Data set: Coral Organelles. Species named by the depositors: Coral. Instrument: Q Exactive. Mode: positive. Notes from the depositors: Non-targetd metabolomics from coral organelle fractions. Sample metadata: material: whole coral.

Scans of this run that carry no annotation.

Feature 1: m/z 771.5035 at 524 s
MZ;RA
110.0872;2
117.0736;2
184.0763;2
191.1376;2
284.8137;2
311.2568;3
313.2696;2
336.2631;2
371.2099;4
466.1154;2
493.2774;21
494.2848;5
495.2992;6
517.2914;2
518.2998;3
519.2875;11
520.2913;4
771.4985;100

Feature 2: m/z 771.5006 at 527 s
MZ;RA
127.0384;2
148.1210;3
184.0726;3
185.0775;3
211.2058;6
285.2283;3
285.2542;2
286.2447;5
469.2783;41
470.2766;7
471.2644;4
493.2587;2
495.2968;6
517.2940;2
543.2939;8
544.2974;5
629.4269;3
771.5010;100

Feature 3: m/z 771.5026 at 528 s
MZ;RA
115.0344;3
145.0512;4
145.1028;3
185.0417;3
211.2058;7
243.0889;5
285.2411;8
335.2620;4
346.2728;3
355.2213;3
469.1917;3
469.2764;48
470.2768;12
543.2899;13
544.2983;4
545.3067;3
629.4052;5
771.5002;100

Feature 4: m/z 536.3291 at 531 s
MZ;RA
147.1162;7
161.1351;5
253.0403;96
254.0542;19
271.0492;15
281.2923;7
282.2788;53
299.3086;11
300.3148;6
309.0532;12
309.1050;100
310.1058;10
327.1127;9
363.1809;7
365.1654;72
366.1690;22
426.7961;11
499.2766;6

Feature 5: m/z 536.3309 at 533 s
MZ;RA
95.0840;8
177.0120;8
253.0407;80
254.0469;9
271.0587;8
281.2966;18
282.2762;88
283.2564;8
297.1341;8
300.3163;7
309.1003;100
310.1052;16
334.7942;7
365.1197;14
365.1654;39
366.1720;15
421.2184;13
497.2512;7

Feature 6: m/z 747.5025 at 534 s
MZ;RA
95.0857;4
197.0548;5
229.9273;5
284.8100;4
295.0838;5
299.1656;4
309.2440;6
312.2688;5
424.2903;5
456.2871;4
493.2776;15
494.2843;9
495.2885;34
518.2784;5
580.5035;4
584.4586;9
664.0714;5
747.5021;100

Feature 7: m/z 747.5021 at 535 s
MZ;RA
96.0915;1
101.0273;1
127.0383;3
184.0660;2
211.2047;4
237.1125;2
243.0854;2
257.1932;2
262.2270;2
285.2362;9
469.2738;22
470.2778;5
493.2661;2
495.2911;2
519.2943;10
520.2943;3
586.4625;1
747.5035;100

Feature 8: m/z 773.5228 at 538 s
MZ;RA
109.0261;2
121.0985;2
177.0934;2
179.0682;2
237.2283;2
243.0840;3
279.1584;2
311.2537;3
312.2606;2
336.2722;2
355.0712;2
495.2366;3
495.2933;25
496.2967;8
519.2849;7
520.2981;5
771.5377;2
773.5183;100

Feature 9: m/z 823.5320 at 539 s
MZ;RA
146.9384;6
184.0704;9
185.0455;6
190.9031;6
243.0850;5
311.1785;5
318.9411;5
344.8366;5
393.1220;5
399.1676;8
412.2257;7
495.2810;14
569.3052;16
570.3011;11
632.4302;6
658.4696;7
715.2816;5
823.5309;100

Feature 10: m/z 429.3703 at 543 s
MZ;RA
137.0919;7
139.0751;6
149.0964;7
163.1113;6
165.0906;100
166.0939;16
175.1134;9
177.0897;32
190.1364;7
191.1084;17
201.1335;6
203.1441;5
205.1226;25
206.1309;6
219.1394;16
233.1536;6
275.1985;8
429.3725;14

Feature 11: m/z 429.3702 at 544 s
MZ;RA
121.1038;6
135.0771;6
137.0971;7
139.0756;8
149.0956;14
163.1111;18
165.0903;100
166.0939;11
173.1329;7
175.1121;6
177.0899;39
178.0924;7
191.1053;19
201.1251;6
205.1230;18
219.1363;8
220.1359;7
233.1518;7

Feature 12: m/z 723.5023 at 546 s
MZ;RA
127.0389;3
145.0515;2
211.2089;3
243.0860;2
284.8145;2
285.2518;4
286.2450;4
311.2701;2
429.2867;2
447.2945;2
469.2097;4
469.2768;38
470.2815;12
471.2759;2
495.2945;15
496.2946;4
561.4602;2
723.5048;100

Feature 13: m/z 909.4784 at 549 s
MZ;RA
122.9333;4
212.9852;4
230.9885;8
269.2114;4
279.1240;4
311.1078;4
311.2496;4
325.2139;9
360.2513;4
381.2472;10
399.2492;26
400.2561;7
566.2258;4
625.2579;5
683.4654;100
684.4647;29
685.4750;13
909.4801;8

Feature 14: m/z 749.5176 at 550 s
MZ;RA
95.0912;5
125.0812;3
185.1308;3
211.2038;3
219.2138;3
237.2204;5
243.0788;5
311.2632;5
339.1968;3
363.1651;3
469.2967;4
473.3286;4
495.2899;42
496.2842;4
521.3135;4
582.1607;3
747.5063;3
749.5156;100

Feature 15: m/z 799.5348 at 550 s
MZ;RA
107.9667;5
184.0685;5
190.9056;4
267.2075;3
283.1496;3
295.1160;4
313.2708;4
389.0756;3
393.1876;3
475.3239;3
497.2129;3
497.3055;36
498.3104;9
499.3088;4
506.1519;3
543.2902;14
544.2930;5
799.5348;100

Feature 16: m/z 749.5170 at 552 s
MZ;RA
135.1211;4
190.8924;4
219.0717;4
237.1050;5
265.1929;4
284.8046;4
285.2306;4
309.2370;4
361.1942;4
449.2933;4
469.2761;4
475.3197;4
493.2905;4
494.2716;7
495.2854;4
497.3117;12
498.3112;4
749.5200;100

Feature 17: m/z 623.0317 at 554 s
MZ;RA
289.9394;7
329.9545;8
331.9534;16
333.9492;8
351.9579;12
393.9697;32
395.9649;9
413.9745;17
415.9720;19
455.9872;26
457.9810;9
475.9951;25
477.9897;55
478.9840;8
540.0063;100
541.0103;12
558.0169;37
623.0317;97

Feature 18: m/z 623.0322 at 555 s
MZ;RA
125.9927;7
287.9439;6
289.9414;7
309.9519;6
331.9545;13
351.9583;12
352.9441;5
393.9683;21
413.9738;14
415.9733;11
455.9821;12
457.9812;7
475.9909;22
477.9909;35
540.0052;100
541.0126;10
558.0149;39
623.0315;85

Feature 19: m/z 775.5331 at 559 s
MZ;RA
137.1312;2
153.1623;2
184.0741;4
185.0387;2
190.9016;2
201.0777;2
239.2354;5
313.2766;7
314.2838;3
342.7771;2
475.3399;3
497.1987;2
497.3070;30
498.3129;9
499.3044;2
519.2932;13
520.3011;5
775.5346;100

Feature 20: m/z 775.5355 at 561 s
MZ;RA
97.0274;4
127.0397;3
146.0594;4
184.0731;5
212.1010;4
239.2364;4
246.8449;3
313.1644;4
313.2755;10
314.2737;5
341.2705;3
475.2891;3
475.3173;7
497.3100;41
498.3144;15
519.2982;15
520.2976;8
775.5397;100

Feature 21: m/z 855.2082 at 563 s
MZ;RA
190.8983;14
225.0448;18
239.1029;12
285.0113;22
287.0039;13
300.0588;21
301.0605;13
355.0702;36
356.0628;22
357.0645;35
358.0693;17
359.0343;19
359.0666;12
360.0284;14
371.1001;14
372.1019;15
429.0830;11
855.2125;100

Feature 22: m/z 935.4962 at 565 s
MZ;RA
149.0313;8
190.9043;9
212.9887;11
325.2138;10
359.2519;11
385.2737;13
399.2477;25
400.2512;10
407.2582;9
425.2674;27
426.2614;9
625.2932;10
651.2950;9
709.3909;13
709.4836;100
710.4828;89
711.4873;17
935.5060;15

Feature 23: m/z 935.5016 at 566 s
MZ;RA
137.0572;4
230.9964;6
248.9956;5
341.0554;5
342.0783;5
359.2521;5
381.2303;5
385.2732;8
399.2446;28
400.2533;6
407.2454;5
425.2604;26
625.1934;6
709.3705;5
709.4803;100
710.4849;55
711.4931;18
935.4992;7

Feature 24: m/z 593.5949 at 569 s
MZ;RA
309.3242;24
310.3092;100
311.3115;26
327.3371;32

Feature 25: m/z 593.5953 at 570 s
MZ;RA
282.2731;4
309.3186;10
310.2673;7
310.3082;100
311.3147;24
327.3333;30
338.3411;9

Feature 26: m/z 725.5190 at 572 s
MZ;RA
101.0261;5
109.1060;6
163.1481;5
197.0771;9
203.0448;5
237.1079;5
269.1624;5
303.2227;6
311.2560;5
333.0954;6
469.2325;8
469.2779;39
470.2745;6
497.3044;22
501.2604;5
559.4940;7
685.4357;7
725.5135;100

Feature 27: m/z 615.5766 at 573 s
MZ;RA
139.0722;3
165.1543;3
183.0559;2
197.0789;4
278.0444;3
286.0157;3
334.2042;3
561.5468;3
615.5818;100

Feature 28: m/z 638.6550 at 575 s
MZ;RA
180.0741;5
207.1390;5
229.2150;6
270.1158;5
309.3290;35
310.3104;100
311.3122;15
321.2456;5
325.1425;5
327.3335;51
328.3314;9
351.1914;6
364.7860;6
383.2795;5
475.2381;6
570.3937;6
575.5863;13
595.6080;5

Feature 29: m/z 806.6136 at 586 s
MZ;RA
127.0760;7
134.9755;5
173.0837;4
191.9018;9
195.1018;7
232.1334;4
233.0865;5
242.9239;4
259.1281;7
262.1005;6
275.8837;5
276.2620;5
277.2577;5
433.1021;5
436.2993;5
507.3126;4
525.3279;4
806.6078;100

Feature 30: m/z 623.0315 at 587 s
MZ;RA
287.9485;8
311.9431;8
331.9551;9
351.9570;16
371.9622;8
393.9672;24
395.9608;7
413.9764;14
414.9701;8
415.9684;13
455.9845;20
475.9957;20
477.9915;29
540.0043;84
541.0093;16
558.0128;36
559.0129;7
623.0280;100

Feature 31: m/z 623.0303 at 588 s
MZ;RA
125.9931;10
288.9955;7
291.9365;13
331.9513;18
349.9618;13
373.9622;7
393.9731;22
413.9772;18
415.9708;16
433.9822;7
455.9816;13
457.9810;7
475.9932;33
477.9888;37
540.0066;100
541.0070;8
558.0142;32
623.0284;62

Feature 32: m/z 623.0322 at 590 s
MZ;RA
289.9394;9
291.9305;8
331.9556;9
351.9667;8
353.9532;11
391.9708;10
393.9721;22
413.9820;17
415.9738;12
455.9807;12
457.9801;8
475.9940;18
477.9896;37
478.9893;9
540.0053;88
541.0082;14
558.0157;41
623.0310;100

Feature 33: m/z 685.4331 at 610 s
MZ;RA
119.9774;7
123.0758;5
132.9884;5
184.0721;6
190.9016;5
245.0023;5
253.0983;5
260.0974;5
268.9973;6
289.0874;5
321.1373;5
350.9181;5
365.1265;5
371.1990;7
423.1378;5
440.2265;5
496.0587;5
685.4338;100

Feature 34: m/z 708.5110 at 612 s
MZ;RA
383.1363;4
439.2019;16
440.2061;7
495.2617;100
496.2647;27
497.2673;5
551.3268;78
552.3305;38
553.3321;9
607.3918;67
608.3934;22
609.3954;7
663.4523;37
664.4560;15

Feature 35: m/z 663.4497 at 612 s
MZ;RA
121.9131;5
147.1179;8
172.0074;5
291.0731;5
307.1060;5
383.1310;15
439.2008;55
440.2066;7
495.1468;7
495.2666;100
496.2586;25
497.2802;8
551.3304;42
552.3242;25
553.3285;5
607.3820;21
608.3854;6
619.0825;5

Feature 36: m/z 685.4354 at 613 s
MZ;RA
497.2812;1
685.4338;100

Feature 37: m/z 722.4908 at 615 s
MZ;RA
104.9932;6
158.9658;10
176.0690;6
251.0654;7
259.1352;6
301.2245;7
323.1516;7
439.1993;10
495.2605;42
496.2602;6
551.3206;20
552.3221;15
607.3816;20
607.4077;16
663.4488;10
685.3662;8
685.4349;100
686.4479;7

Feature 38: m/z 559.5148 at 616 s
MZ;RA
123.0422;6
162.9989;10
165.0945;8
167.1100;8
184.8872;8
189.0018;5
191.0310;7
207.0996;5
219.1018;9
230.9805;6
263.1257;7
265.0176;11
266.0527;6
309.1121;6
312.9947;7
343.1805;7
559.5209;100

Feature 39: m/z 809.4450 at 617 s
MZ;RA
132.9890;8
158.9500;6
169.0061;6
175.0269;6
200.9574;8
216.9235;6
270.9863;10
329.0242;6
405.2448;6
418.9780;10
443.0302;6
536.4182;8
553.2076;13
583.2591;26
584.2560;8
685.4479;6
686.4333;6
809.4490;100

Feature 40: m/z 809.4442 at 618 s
MZ;RA
116.9948;4
175.0062;4
197.0242;4
225.1128;5
270.9964;6
272.8522;5
276.0681;5
340.9070;5
355.1404;4
379.0480;5
408.8098;4
553.2213;10
583.2465;26
584.1839;5
584.2424;7
585.2596;6
686.4841;4
809.4483;100

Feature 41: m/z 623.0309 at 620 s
MZ;RA
248.9757;13
269.9308;11
329.9612;11
334.9320;10
353.9538;9
373.9720;27
393.9669;24
413.9700;23
415.9749;11
455.9900;25
457.9829;11
475.9957;19
477.9825;17
540.0020;100
540.9925;17
558.0114;12
621.4100;8
623.0301;74

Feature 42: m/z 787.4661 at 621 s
MZ;RA
109.0346;7
116.9966;7
124.0824;10
213.0160;7
230.9876;8
305.2095;10
323.2186;12
324.2229;10
349.0037;7
353.2681;24
549.2302;11
559.5013;10
561.4467;100
562.4548;25
619.2922;9
783.4160;15
784.4559;9
787.4717;12

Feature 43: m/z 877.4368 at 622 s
MZ;RA
140.9012;4
184.0721;13
217.0654;5
217.1011;4
361.0766;5
364.9632;4
541.2440;4
543.2757;5
544.9714;5
553.2027;4
559.5137;5
583.2402;6
603.1895;5
809.4476;100
810.3719;6
810.4566;34
811.4487;16
813.8881;7

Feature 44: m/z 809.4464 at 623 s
MZ;RA
175.0359;3
177.0066;2
190.9027;3
227.0558;3
231.1294;3
270.9805;3
279.1453;3
316.9159;3
329.0293;5
500.3797;2
535.4313;3
553.1963;17
559.5247;4
583.2457;26
584.2518;12
585.2755;2
683.2736;2
809.4467;100

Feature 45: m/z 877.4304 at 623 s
MZ;RA
116.9989;5
159.0062;7
177.1622;6
184.8970;6
216.9329;8
271.1036;5
302.8523;5
377.2990;6
454.9576;7
496.7105;5
553.1974;6
559.4988;12
583.2483;6
585.2537;5
809.4561;100
810.4437;34
811.4621;14
875.7238;5

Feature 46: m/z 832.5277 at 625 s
MZ;RA
167.0531;12
279.1222;6
323.2140;11
324.2235;7
353.2724;8
355.0655;12
550.2315;6
559.5138;34
560.5099;11
561.4498;100
561.5192;9
562.4484;25
563.4542;8
579.2899;8
580.2738;7
603.4531;7
787.4709;20
788.4773;8

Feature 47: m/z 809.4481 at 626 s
MZ;RA
132.9862;3
145.0706;2
156.9815;3
270.9845;8
275.0851;4
283.2873;2
301.2149;4
328.3333;3
329.0271;4
535.4404;3
553.1999;18
554.2181;6
559.5178;12
560.5216;4
583.2506;28
584.2505;6
585.2533;4
809.4518;100

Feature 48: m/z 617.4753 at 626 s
MZ;RA
176.0651;4
196.1046;5
197.0734;6
251.1296;4
252.8544;5
254.9743;5
283.9803;5
299.1041;6
308.2237;5
329.0923;5
367.3090;7
389.3183;5
405.3300;4
557.3178;5
559.5157;100
560.5253;53
561.5111;11
615.5770;12

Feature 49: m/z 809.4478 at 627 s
MZ;RA
132.9842;2
139.1517;2
226.9480;2
231.0034;2
270.9821;3
329.0234;3
352.1336;2
420.7787;2
421.2582;2
438.1991;3
536.4318;2
553.2095;9
554.2069;4
555.2193;3
583.2563;21
584.2558;10
585.2585;3
809.4473;100

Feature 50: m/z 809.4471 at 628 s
MZ;RA
245.0697;2
269.1504;2
270.9899;3
271.1412;3
317.9123;2
322.1235;2
325.1293;2
329.0281;3
330.0294;3
471.0203;2
553.1988;23
554.2037;5
555.2094;3
559.5049;3
583.2518;27
584.2508;4
585.2559;4
809.4457;100

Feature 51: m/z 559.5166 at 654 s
MZ;RA
176.0624;5
181.0871;9
184.8882;5
197.0691;7
206.1375;5
216.9195;5
226.9465;8
229.0638;5
303.1202;6
311.1141;5
328.1021;5
334.1427;6
379.1599;6
400.0776;5
446.2924;5
516.1923;7
544.2642;6
559.5189;100

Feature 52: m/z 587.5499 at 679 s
MZ;RA
118.9787;7
158.9665;14
161.0231;6
179.0113;6
184.8961;6
271.2003;6
281.1246;7
307.0176;5
313.1599;7
336.1194;7
343.1297;8
349.1636;5
351.2216;6
385.1773;7
407.1918;6
415.0102;7
519.2791;6
587.5458;100

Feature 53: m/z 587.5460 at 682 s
MZ;RA
173.0932;5
176.0639;6
178.0219;4
182.9736;5
209.0622;5
216.9147;5
220.0637;5
226.9493;8
236.8938;4
237.0187;5
261.0019;4
315.1844;4
316.2014;4
319.0016;4
383.0025;4
556.8423;4
585.5207;4
587.5461;100

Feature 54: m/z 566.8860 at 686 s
MZ;RA
157.0013;7
158.9616;17
162.0397;5
184.8894;6
209.0804;5
226.9530;41
232.0530;5
281.2959;10
282.2781;100
283.2796;17
287.1967;6
299.3036;6
309.3201;9
310.3114;46
311.3053;12
327.3363;6
361.1041;5
430.9788;6

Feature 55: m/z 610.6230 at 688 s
MZ;RA
132.9852;6
158.9641;14
163.0718;5
175.0323;5
213.1072;5
215.1198;5
281.2978;38
282.2784;100
283.2781;18
299.3038;29
300.3073;6
309.3216;19
310.3051;81
311.3181;19
327.3344;25
328.3366;11
337.0335;5
565.5613;17

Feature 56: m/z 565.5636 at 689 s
MZ;RA
226.9474;14
281.2928;16
282.2805;100
283.2794;23
299.3096;18
309.3294;17
310.2637;5
310.3114;90
311.3105;20
327.3350;24

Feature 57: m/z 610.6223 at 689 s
MZ;RA
147.0001;4
240.0280;4
269.9435;4
281.2933;33
282.2766;89
283.2778;18
299.2630;6
299.3026;36
300.3235;5
309.3242;14
310.3121;100
311.3059;22
327.3297;46
328.3359;10
565.5562;13
566.5868;8

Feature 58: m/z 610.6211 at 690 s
MZ;RA
104.9965;5
175.0371;4
268.9549;4
281.2748;15
282.2772;68
283.2760;17
299.3061;50
309.3226;18
310.3098;100
311.3089;16
327.3366;31
328.3234;5
328.3456;12
339.1379;5
565.5676;16
566.5784;8

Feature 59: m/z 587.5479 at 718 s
MZ;RA
141.9778;6
158.9589;11
162.0450;7
165.0495;5
173.0131;5
182.0876;5
184.9765;6
222.9755;7
250.0194;6
286.9209;6
301.0105;9
327.0958;6
345.2366;6
358.2175;6
505.2628;8
519.2637;5
521.2273;8
587.5498;100

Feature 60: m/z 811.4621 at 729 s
MZ;RA
216.9228;17
226.9521;7
231.0634;7
252.8676;6
277.1897;6
284.8148;8
285.0520;7
315.1143;6
409.8692;6
421.2095;6
553.1964;9
555.2269;22
556.2165;6
574.9639;7
583.2483;32
584.2495;13
809.4422;21
811.4615;100
